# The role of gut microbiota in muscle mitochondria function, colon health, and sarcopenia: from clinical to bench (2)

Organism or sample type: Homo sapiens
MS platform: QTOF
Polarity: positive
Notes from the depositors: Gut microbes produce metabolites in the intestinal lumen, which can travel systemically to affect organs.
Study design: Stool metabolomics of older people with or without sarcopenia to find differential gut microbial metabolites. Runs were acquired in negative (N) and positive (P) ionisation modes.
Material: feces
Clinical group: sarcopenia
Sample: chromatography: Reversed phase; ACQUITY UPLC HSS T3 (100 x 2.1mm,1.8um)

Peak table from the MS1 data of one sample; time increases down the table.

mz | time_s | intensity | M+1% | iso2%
145.123 | 374 | 4.8e2 | - | -
385.113 | 374 | 3.9e2 | - | -
300.159 | 375 | 1.1e3 | - | -
322.141 | 375 | 6.6e2 | - | -
297.242 | 375 | 2.8e2 | - | -
318.228 | 376 | 1.2e3 | - | -
237.185 | 376 | 7.8e2 | - | -
334.273 | 376 | 4.8e2 | - | -
301.201 | 376 | 8.9e2 | - | -
250.112 | 376 | 6.9e2 | - | -
339.156 | 376 | 3.4e2 | - | -
221.153 | 377 | 4.8e2 | - | -
321.168 | 378 | 4.8e2 | - | -
411.271 | 379 | 5.4e2 | - | -
285.290 | 379 | 5.3e2 | - | -
449.250 | 379 | 1.1e3 | - | -
363.177 | 380 | 3.9e2 | - | -
209.154 | 380 | 3.4e2 | - | -
230.248 | 381 | 1.2e3 | - | -
299.165 | 381 | 8.3e2 | - | -
259.173 | 381 | 8.0e2 | - | -
325.199 | 381 | 3.0e2 | - | -
277.183 | 382 | 1.3e3 | - | -
342.228 | 382 | 3.1e2 | - | -
309.205 | 384 | 9.4e2 | - | -
269.211 | 384 | 4.7e2 | - | -
589.301 | 384 | 4.0e2 | - | -
287.222 | 384 | 4.0e2 | - | -
99.980 | 384 | 2.6e2 | - | -
406.352 | 386 | 9.1e2 | - | -
407.240 | 387 | 5.1e2 | - | -
469.276 | 388 | 4.0e2 | - | -
516.268 | 388 | 2.8e2 | - | -
293.172 | 388 | 2.8e2 | - | -
418.212 | 389 | 1.0e3 | - | -
290.269 | 389 | 4.8e2 | - | -
243.099 | 389 | 3.1e2 | - | -
82.998 | 389 | 2.5e2 | - | -
256.964 | 389 | 1.7e3 | - | -
613.298 | 389 | 5.7e2 | - | -
347.182 | 389 | 4.1e2 | - | -
449.147 | 390 | 1.8e3 | - | -
471.129 | 390 | 7.0e2 | - | -
451.144 | 390 | 5.3e2 | - | -
249.146 | 390 | 2.7e2 | - | -
325.199 | 391 | 3.4e2 | - | -
99.979 | 391 | 3.1e2 | - | -
263.162 | 392 | 6.5e2 | - | -
409.256 | 392 | 6.1e2 | - | -
157.974 | 392 | 3.6e2 | - | -
467.259 | 393 | 4.2e2 | - | -
227.164 | 393 | 2.6e2 | - | -
352.113 | 393 | 5.4e2 | - | -
241.179 | 393 | 4.9e2 | - | -
453.281 | 394 | 1.5e3 | 23 | -
283.189 | 394 | 3.4e2 | - | -
233.154 | 394 | 8.6e2 | - | -
267.196 | 394 | 3.7e2 | - | -
343.295 | 395 | 3.5e2 | - | -
486.259 | 396 | 1.5e3 | 22 | -
368.290 | 396 | 1.0e3 | - | -
333.242 | 396 | 4.4e2 | - | -
353.230 | 396 | 1.2e3 | - | -
211.169 | 396 | 6.4e2 | - | -
313.237 | 396 | 6.2e2 | - | -
195.138 | 396 | 5.3e2 | - | -
360.237 | 396 | 4.0e2 | - | -
395.277 | 397 | 2.9e2 | - | -
526.430 | 397 | 2.5e2 | - | -
422.099 | 398 | 9.3e2 | - | -
193.159 | 398 | 8.0e2 | - | -
95.085 | 398 | 6.8e2 | - | -
405.311 | 398 | 6.5e2 | - | -
175.148 | 398 | 5.8e2 | - | -
461.277 | 398 | 5.4e2 | - | -
448.223 | 398 | 4.2e2 | - | -
295.227 | 398 | 1.2e3 | - | -
345.167 | 398 | 5.9e2 | - | -
81.070 | 398 | 5.4e2 | - | -
611.343 | 398 | 4.4e2 | - | -
83.085 | 398 | 2.5e2 | - | -
475.266 | 399 | 5.0e2 | - | -
109.101 | 399 | 4.1e2 | - | -
266.152 | 399 | 3.5e2 | - | -
233.153 | 400 | 5.1e2 | - | -
369.224 | 400 | 4.5e2 | - | -
411.272 | 400 | 4.4e2 | - | -
158.154 | 401 | 6.8e2 | - | -
107.967 | 401 | 4.0e2 | - | -
339.042 | 401 | 3.3e2 | - | -
347.182 | 401 | 3.0e2 | - | -
318.227 | 402 | 2.9e2 | - | -
328.248 | 402 | 8.9e2 | - | -
195.138 | 402 | 5.0e2 | - | -
300.159 | 402 | 4.4e2 | - | -
187.064 | 402 | 3.0e2 | - | -
317.247 | 403 | 4.7e2 | - | -
450.239 | 403 | 6.8e2 | - | -
465.281 | 403 | 3.5e2 | - | -
347.196 | 404 | 1.3e3 | - | -
